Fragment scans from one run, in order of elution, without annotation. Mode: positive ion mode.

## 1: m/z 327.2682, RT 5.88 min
strong (>30%): 83.0838 95.0173 97.0060 100.1142 107.0884 123.1201 135.0877 163.1066 173.1432 185.0277 197.2308 259.9067 263.0320 273.1877 286.3152 307.2494 307.2705 317.1067

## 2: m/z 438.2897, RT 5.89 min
strong (>30%): 438.2899
medium (5-30%): 95.0836 109.1015 137.1326 177.1253 185.0147 278.0306 292.9854 337.1064 345.7904 361.1178 365.0314 370.9640 407.3327 417.2400 422.2868 426.5217

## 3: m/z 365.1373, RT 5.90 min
strong (>30%): 365.1374
medium (5-30%): 93.0667 106.9612 323.1810 343.0433 343.1662 349.2642 363.1742
weak (<5%): 85.1001 265.0563 291.1552 345.2125 348.2936

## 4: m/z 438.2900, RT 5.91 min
strong (>30%): 438.2907
medium (5-30%): 175.0218 243.0366 259.0367 265.2631 291.2232 330.9329 337.9638 424.3395 435.2734 435.7918
weak (<5%): 81.0286 195.0805 208.9877 215.0309 335.1781 338.0807 373.2546

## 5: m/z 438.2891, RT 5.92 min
strong (>30%): 438.2878
medium (5-30%): 117.0931 133.0894 166.9725 289.0505 368.2240 435.7725
weak (<5%): 87.0749 213.1047 243.2816 303.1596 331.2091 371.2484 381.2231 393.2281 404.2512 405.1186 436.2894

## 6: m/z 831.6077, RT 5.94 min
strong (>30%): 117.0912 175.1337 233.1784
medium (5-30%): 84.9998 99.0834 101.0977 115.0789 124.0399 159.1343 178.1615 193.1456 234.1797 291.2195 349.2536 350.2575 465.3583 599.4280 831.6069

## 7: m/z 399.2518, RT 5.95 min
strong (>30%): 101.0944 199.0719 299.1638 399.2549
medium (5-30%): 83.0847 90.0275 143.0100 242.2755 243.1014 267.8946 300.1627 301.1663 397.2909
weak (<5%): 98.9859 125.0015 299.1158 357.0349 379.3226

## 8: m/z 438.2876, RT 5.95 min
strong (>30%): 438.2890
weak (<5%): 99.0818 117.0927 131.9975 155.0974 249.0801 269.0282 335.6882 367.4550 381.1593 390.2081 404.0125 404.0545 419.2995 420.2845 434.2071 435.7766 436.2535

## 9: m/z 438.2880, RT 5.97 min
strong (>30%): 438.2884
medium (5-30%): 85.0998 140.0442 186.1617 195.0426 197.1227 202.0688 215.1464 269.0443 275.0130 284.9807 307.1661 421.2840 427.3001 436.2857 436.3216
weak (<5%): 155.0111 420.1899

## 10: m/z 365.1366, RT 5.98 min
strong (>30%): 365.1343
weak (<5%): 97.0117 117.1376 123.1140 126.8779 133.0675 288.0354 302.0164 306.2500 324.1686 333.1772 341.0005 345.2072 360.0271 363.1516 363.2393 363.3019

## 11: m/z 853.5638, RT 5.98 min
strong (>30%): 117.0893 118.0918 209.0211 275.9221 291.2100 408.9438 535.1012 582.2672 712.0776 714.0239 757.7625 793.5339 808.0061 832.1148 833.0593 844.0009 849.6184 850.6404

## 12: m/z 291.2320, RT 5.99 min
strong (>30%): 291.2354
medium (5-30%): 95.0341 123.0744 123.1129 129.0550 139.0226 140.9886 165.0523 165.1047 172.0117 178.1623 217.0799 247.0816 289.1677

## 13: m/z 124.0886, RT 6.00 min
strong (>30%): 124.0871
weak (<5%): 83.0594 84.0531 85.0385 96.0479

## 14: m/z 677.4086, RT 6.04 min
strong (>30%): 677.4108
medium (5-30%): 88.0467 536.5016 537.4828 573.3578 631.4037 632.4174 674.5122
weak (<5%): 175.0409 175.1320 226.1162 261.1165 289.0228 537.5273 564.2407 633.4193 634.1547 654.0720

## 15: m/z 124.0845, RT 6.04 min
strong (>30%): 124.0855
weak (<5%): 82.0648 83.0601 83.9286 84.0421 84.9633

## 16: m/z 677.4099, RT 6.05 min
strong (>30%): 677.4081
medium (5-30%): 365.1321 631.3969 675.5133
weak (<5%): 99.0792 184.0741 195.1083 209.1213 233.1386 300.1187 305.1608 337.1110 341.2063 365.0777 365.2735 366.1494 589.3764 632.4006

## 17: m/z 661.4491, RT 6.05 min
strong (>30%): 661.4495
weak (<5%): 99.0790 223.0539 242.2874 250.8665 253.1467 257.0642 271.0964 331.2205 469.2315 522.5291 523.5306 590.8400 619.4188 620.4065 630.7563 643.0147 654.8535

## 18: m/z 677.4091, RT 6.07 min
strong (>30%): 677.4048
medium (5-30%): 134.0881 168.0806 173.0645 192.9586 247.9653 251.2273 271.2040 283.1816 299.1404 331.9623 337.1100 395.3305 399.2573 402.2296 631.3940 635.0312 675.4878

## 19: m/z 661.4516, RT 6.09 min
strong (>30%): 661.4487
medium (5-30%): 619.3938
weak (<5%): 109.0336 133.0858 133.1039 157.1236 158.1302 183.1204 201.9893 233.0657 317.0662 349.2734 373.0045 387.2307 488.3365 540.1914 639.1576 658.4945

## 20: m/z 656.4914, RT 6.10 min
strong (>30%): 157.1233 215.1632 656.4928
medium (5-30%): 139.0447 159.1018 189.0141 269.0500 279.9548 285.1369 285.9825 299.3167 386.9869 407.2188 501.0312 538.4121 605.7677 637.2531 653.3305

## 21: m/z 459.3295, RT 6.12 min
strong (>30%): 459.3305
medium (5-30%): 81.0278 129.0729 140.8996 144.1065 313.1622 457.3156
weak (<5%): 101.0602 203.0585 296.8910 347.3006 353.1549 406.2569 417.1307

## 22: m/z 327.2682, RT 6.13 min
strong (>30%): 95.0143 249.2570 309.2608
medium (5-30%): 77.0022 107.0814 121.0643 132.0666 145.0788 177.0249 196.1299 198.1342 199.1108 215.0361 245.2001 289.2137 307.1553 309.1784 325.0900

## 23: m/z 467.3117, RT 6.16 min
strong (>30%): 467.3143
medium (5-30%): 81.0288 117.0893 124.0885 138.0983 252.1516 320.0954 329.1910 353.2314 373.1012 464.4577
weak (<5%): 141.1230 186.1238 193.0843 273.1767 301.7013 421.1952 425.2711

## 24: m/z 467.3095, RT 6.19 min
strong (>30%): 467.3129
medium (5-30%): 117.0911 215.1489 464.8092
weak (<5%): 81.0283 95.0848 118.0918 119.0890 148.0714 149.0595 191.1440 210.0025 244.1604 246.1296 288.0362 395.3037 445.2409 447.2898

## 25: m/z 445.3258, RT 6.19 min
strong (>30%): 117.0914 175.1350
medium (5-30%): 115.0758 147.1172 149.0382 163.0722 166.0840 176.1434 194.9057 204.1571 233.1752 248.0285 319.2231 322.1307 331.2092 436.1461 440.9635 443.2809

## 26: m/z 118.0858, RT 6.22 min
strong (>30%): 118.0859
weak (<5%): 91.0571

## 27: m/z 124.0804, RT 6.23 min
strong (>30%): 96.0669 107.0600

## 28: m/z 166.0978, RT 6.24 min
strong (>30%): 124.0882 166.0972
medium (5-30%): 84.9607 102.9696 105.0665 123.0521 125.0769 125.9875 126.0168 143.9959 149.0815 150.0622

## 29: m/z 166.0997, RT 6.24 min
strong (>30%): 124.0858 166.0979
medium (5-30%): 81.0664 82.0244 84.9585 85.0296 102.9685 109.0003 111.0421 125.0932 143.9873 148.0860 149.0685 162.0050 163.0566
weak (<5%): 125.0801 125.9839

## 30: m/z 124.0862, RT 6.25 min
strong (>30%): 124.0864
weak (<5%): 119.9632

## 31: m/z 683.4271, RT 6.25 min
strong (>30%): 683.4307
medium (5-30%): 90.0622 165.1708 174.1265 231.0158 274.9398 297.0657 351.0308 539.0715 551.1425 597.3204 619.0681 629.5148 640.7753 662.5760 680.0604 680.5582 680.7996

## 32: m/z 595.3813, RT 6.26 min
strong (>30%): 595.3839
medium (5-30%): 97.1000 117.0847 183.0934 191.1047 242.2814 243.1260 313.2721 353.0142 488.3109 524.2821 535.1457 565.0609 572.5572 573.5546 574.4813 591.8734 593.2648

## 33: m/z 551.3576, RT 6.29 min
strong (>30%): 551.3577
medium (5-30%): 135.0993 162.1005 171.0628 209.0864 251.0967 251.1277 335.2133 341.2978 507.0420 549.2968 549.3404
weak (<5%): 161.0216 230.9919 240.0227 259.1082 371.2191 397.1339

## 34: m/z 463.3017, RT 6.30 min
strong (>30%): 463.3054
medium (5-30%): 143.0344 156.0782 215.1473 287.0296 298.1669 419.2605 430.2703 445.0751 446.0609 461.2493
weak (<5%): 114.0645 151.0084 204.1013 213.1543 396.9846 423.1458 444.1299

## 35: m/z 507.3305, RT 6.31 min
strong (>30%): 507.3345
medium (5-30%): 126.1433 142.0240 243.1256 369.3519 421.2777 465.0276 505.3259
weak (<5%): 149.1368 175.1464 246.9190 305.2061 336.3059 360.2119 387.3069 419.9866 453.5306 475.4308

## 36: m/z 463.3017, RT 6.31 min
strong (>30%): 463.3038
medium (5-30%): 99.9856 127.0338 131.0677 141.1226 171.0200 177.0569 196.9725 213.1174 309.1653 337.1745 358.1625 368.1134 387.2283 400.0120 418.0294 438.4726 461.2469

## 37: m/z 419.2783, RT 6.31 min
strong (>30%): 419.2806
medium (5-30%): 90.9752 138.0238 161.0774 173.0978 196.0283 202.1654 217.0912 239.0370 255.1358 261.1062 269.1376 291.2419 314.2031 330.2459 402.2032 417.2328
weak (<5%): 247.9359

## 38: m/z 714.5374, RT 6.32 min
strong (>30%): 87.0434 677.4479 714.5309
medium (5-30%): 86.9535 117.0896 159.1351 189.0967 203.1254 223.1382 233.1735 331.2424 369.2737 378.2583 406.0501 409.2032 477.2202 555.1552 632.0170

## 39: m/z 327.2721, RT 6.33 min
strong (>30%): 77.0041 310.3078 327.2736
medium (5-30%): 81.0683 95.0150 111.1145 116.0442 116.0603 120.0824 121.0317 147.0795 152.9631 189.1575 207.1188 239.0224 266.2546 269.1641 325.2965

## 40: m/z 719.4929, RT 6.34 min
strong (>30%): 719.4905
weak (<5%): 135.1273 140.9900 159.1325 186.1165 199.0906 214.1419 215.1677 225.0460 235.0965 339.2764 423.2536 448.3366 539.3444 615.3292 644.0168 691.0427 703.0042

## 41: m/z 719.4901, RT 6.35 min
strong (>30%): 719.4935
medium (5-30%): 677.4460
weak (<5%): 157.1212 171.1079 253.1816 307.0272 313.1336 331.2123 506.3669 522.9504 559.2020 580.5277 612.6647 642.3972 644.0051 678.4135 681.5117 717.3033

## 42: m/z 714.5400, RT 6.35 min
strong (>30%): 331.2486 714.5449
medium (5-30%): 84.0826 87.0415 99.0755 135.1228 145.0914 157.1239 179.1452 196.9358 201.9671 215.1704 402.2335 407.8600 610.0404 671.5053 677.4354 712.2863

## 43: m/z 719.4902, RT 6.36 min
strong (>30%): 719.4937
weak (<5%): 115.0734 117.0961 157.1255 184.0735 207.0327 282.2813 295.2248 404.2673 423.3369 453.3041 458.2793 545.3542 559.2118 619.4863 677.4117 678.0361 715.5425

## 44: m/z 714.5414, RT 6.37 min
strong (>30%): 99.0776 157.1178 539.4988 541.0453 711.2458 714.5411
medium (5-30%): 139.0946 199.2240 215.1612 243.2876 264.2378 375.2534 391.2353 475.1558 636.0317 669.0920 675.3148 678.5446

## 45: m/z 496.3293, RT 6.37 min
strong (>30%): 496.3307
medium (5-30%): 97.0679 117.0941 186.1302 215.1415 273.1708 291.2172 313.2734 326.2683 327.2097 353.3074 385.2858 435.2420 449.3364 464.9915 473.2976 480.2790 481.3596

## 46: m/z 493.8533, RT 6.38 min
strong (>30%): 99.0854 117.0918 162.0138 215.1494 228.0279 232.1364 244.1689 261.2626 273.1892 350.2950 416.2658 449.0117 455.3367 485.8333 489.5162 490.8229 492.2459 492.3052

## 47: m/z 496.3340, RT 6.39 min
strong (>30%): 496.3327
medium (5-30%): 117.0918 175.1367 233.1804 313.2779
weak (<5%): 96.9679 186.1251 216.1499 244.1660 276.7057 299.1538 390.2628 393.2337 447.2870 480.2675 493.3453 493.8123 494.3209

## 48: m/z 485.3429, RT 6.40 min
strong (>30%): 81.0289 117.0924 215.1429 299.2579 349.2643 448.3105
medium (5-30%): 77.0629 141.0005 176.1293 233.1684 271.1071 313.2689 341.3126 368.3151 401.1532 466.2595 467.4029 483.2351

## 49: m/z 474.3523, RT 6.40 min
strong (>30%): 117.0910
medium (5-30%): 79.0651 99.0808 101.0941 115.0783 159.1472 175.1348 176.1365 235.1966 309.2383 344.1918 357.9471 361.0958 378.7985 397.2617 425.3232 460.5594 474.3507

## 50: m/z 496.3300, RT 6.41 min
strong (>30%): 496.3324
medium (5-30%): 117.0900 186.1281
weak (<5%): 81.0284 119.0942 137.0584 137.0984 175.1312 215.1463 233.1797 244.1645 273.1895 313.2099 313.2693 353.3090 389.2574 416.4949 441.2237

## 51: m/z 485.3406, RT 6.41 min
strong (>30%): 117.0924 157.1021 175.1331 186.1240 233.1798 313.2047 485.3446
medium (5-30%): 159.9313 215.1490 246.9910 292.2227 309.1718 313.2657 373.8248 389.2604 411.7720 437.1781 465.3732

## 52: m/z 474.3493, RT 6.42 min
strong (>30%): 117.0910 175.1325
medium (5-30%): 96.9181 99.0763 101.0938 108.0864 118.0964 137.1080 146.1143 176.1369 189.8923 195.1445 210.1147 233.1723 253.0376 367.2702 380.1764 472.2153

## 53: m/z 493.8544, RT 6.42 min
strong (>30%): 81.0302 117.0912 175.1344 186.1237 233.1805 244.1632 313.2799
medium (5-30%): 135.0954 159.1038 268.0504 284.1828 353.3039 390.2518 392.2330 412.8536 431.3831 445.9460 475.2351

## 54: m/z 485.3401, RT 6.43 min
strong (>30%): 117.0924 157.1022 176.1376 233.1808 291.2201 465.3787
medium (5-30%): 81.0299 118.0936 126.0714 157.0158 175.1266 234.1843 251.1855 270.7049 273.1728 299.2564 313.2747 482.2795

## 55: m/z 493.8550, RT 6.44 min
strong (>30%): 81.0349 115.0763 117.0874 124.0802 136.9286 157.1051 159.0091 163.1484 175.1328 233.1860 235.1607 264.1833 311.2631 395.2274 485.3401 485.8338 489.8434 491.3709

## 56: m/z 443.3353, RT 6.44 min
strong (>30%): 443.3363
medium (5-30%): 239.1275 441.3177
weak (<5%): 97.1012 98.9845 118.0021 193.1643 198.0843 237.1488 319.9755 322.3113 346.0960 384.1773 403.0049 408.0652 411.1574 434.1363 441.2820

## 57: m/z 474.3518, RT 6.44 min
strong (>30%): 101.0972 108.0856 115.0771 117.0888 175.1311 331.2109 352.9806 363.7329 429.2701 438.8855 455.0949 474.3464
medium (5-30%): 157.0840 206.0388 213.1545 230.1436 353.1490 431.3327

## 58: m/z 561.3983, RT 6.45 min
strong (>30%): 561.3983
medium (5-30%): 164.1523
weak (<5%): 100.1207 103.1218 183.0677 202.9924 247.0939 323.1260 337.1087 353.2252 357.1544 373.2242 385.1292 457.2795 501.3173 510.5432 558.8292 559.3021

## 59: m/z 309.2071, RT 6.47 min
strong (>30%): 309.2047
medium (5-30%): 85.0981 109.1000 111.0401 134.9123 153.0308 155.0151 248.2328 291.2754 306.0313
weak (<5%): 85.0288 161.0990 233.1982 251.0819 307.2276

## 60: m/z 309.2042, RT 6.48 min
strong (>30%): 309.2055
medium (5-30%): 252.1117
weak (<5%): 84.0635 107.0682 118.9917 151.1119 152.0137 157.0601 186.8157 209.1065 221.1533 242.9401 293.2801 303.0779 307.1129 307.1456 307.2074

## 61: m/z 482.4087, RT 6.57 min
strong (>30%): 283.1777 284.1784 465.3790
medium (5-30%): 85.1011 89.0582 107.0714 133.0869 177.1048 238.0386 295.2271 299.2603 425.3454 466.3888 482.4090
weak (<5%): 131.0730 310.3062 313.2493 338.1147

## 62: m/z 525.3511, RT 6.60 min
strong (>30%): 509.4064 525.3547
medium (5-30%): 89.0586 117.0902 133.0859 138.1160 183.2103 257.2727 327.2037 339.2902 341.3031 510.4258 522.8318 523.3713
weak (<5%): 221.1394 263.2009 331.2129 509.2700

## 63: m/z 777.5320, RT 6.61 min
strong (>30%): 777.5337
weak (<5%): 99.0836 117.0922 140.0658 158.1341 174.0931 237.1601 238.9443 252.1019 269.1413 313.2556 341.1384 421.3086 427.2422 629.2265 718.5031 755.5286 773.5865

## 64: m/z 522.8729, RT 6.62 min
strong (>30%): 81.0309 117.0910 233.1812
medium (5-30%): 118.0945 133.0877 175.1202 177.1155 186.1273 215.1447 258.9815 313.2033 327.2127 341.3055 491.9170 505.3277 509.4021 519.3846 521.3267

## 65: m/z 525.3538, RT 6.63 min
strong (>30%): 525.3523
medium (5-30%): 81.0308 133.0873 327.2017 509.4040
weak (<5%): 97.0950 117.0898 175.1322 186.1239 215.1457 233.1763 244.1673 341.3125 386.2614 421.2779 476.2216 510.4143 522.3479

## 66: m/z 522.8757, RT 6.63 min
strong (>30%): 117.0905 175.1330
medium (5-30%): 104.0471 105.0159 106.0458 124.0828 133.0853 169.0570 177.1088 186.1210 199.2077 215.1433 233.1761 327.2075 339.2969 468.2837 491.6696 509.3801

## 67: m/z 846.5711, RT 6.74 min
strong (>30%): 87.0433 846.5755
medium (5-30%): 89.0421 101.0961 117.0879 145.0853 231.0819 249.1300 283.1493 286.1971 337.2111 439.1976 631.3907 645.3613 718.3401 805.4299 805.5327 806.5392

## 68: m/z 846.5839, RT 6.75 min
strong (>30%): 87.0440 805.5258 846.5762
medium (5-30%): 87.9844 99.0807 101.0939 135.1155 241.1080 244.9979 279.1339 439.2303 589.9261 607.4462 689.4908 748.4853 795.9091 806.5299 808.0731

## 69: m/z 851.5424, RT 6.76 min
strong (>30%): 851.5340
medium (5-30%): 805.5375 806.5384 847.5825 848.6002
weak (<5%): 135.1061 169.0275 203.1281 282.0501 428.3625 473.2610 647.4161 747.4722 763.1800 792.3770 807.5665 847.4828 849.5728

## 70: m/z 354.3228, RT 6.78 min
strong (>30%): 331.3044
medium (5-30%): 77.0025 95.0167 95.0881 99.0630 117.0722 121.0708 139.0733 168.1332 181.1400 271.1630 283.2838 299.3069 313.2944 315.0748 332.3031 334.2806 339.3471

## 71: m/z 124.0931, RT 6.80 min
strong (>30%): 80.0514 83.0591

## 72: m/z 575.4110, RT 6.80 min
strong (>30%): 575.4100
medium (5-30%): 127.1476 140.0776 184.9781 201.1617 221.9418 279.1463 288.8755 342.9070 363.1773 392.1908 474.2921 478.1719 519.2596 525.0365 572.5233 573.3123 573.3684

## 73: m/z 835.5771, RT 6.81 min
strong (>30%): 835.5763
medium (5-30%): 184.0745 409.2725 813.5878 831.6344
weak (<5%): 256.1362 292.2219 300.0104 361.1966 371.2293 401.2633 570.0595 576.2294 576.4241 594.8951 796.4108 823.2584 832.6354

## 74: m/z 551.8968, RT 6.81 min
strong (>30%): 88.0431 89.0576 99.0402 101.0940 117.0894 155.0650 175.1323 177.1171 186.1231 215.1500 233.0194 233.1819 245.1569 273.1948 429.2721 445.2773 448.3432 540.8912

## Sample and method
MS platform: impact
Study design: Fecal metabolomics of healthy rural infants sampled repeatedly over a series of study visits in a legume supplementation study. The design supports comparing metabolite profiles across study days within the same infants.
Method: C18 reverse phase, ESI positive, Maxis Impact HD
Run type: blank
Data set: Malawi Legume Study
Keywords: Stool, metabolomics
Accession: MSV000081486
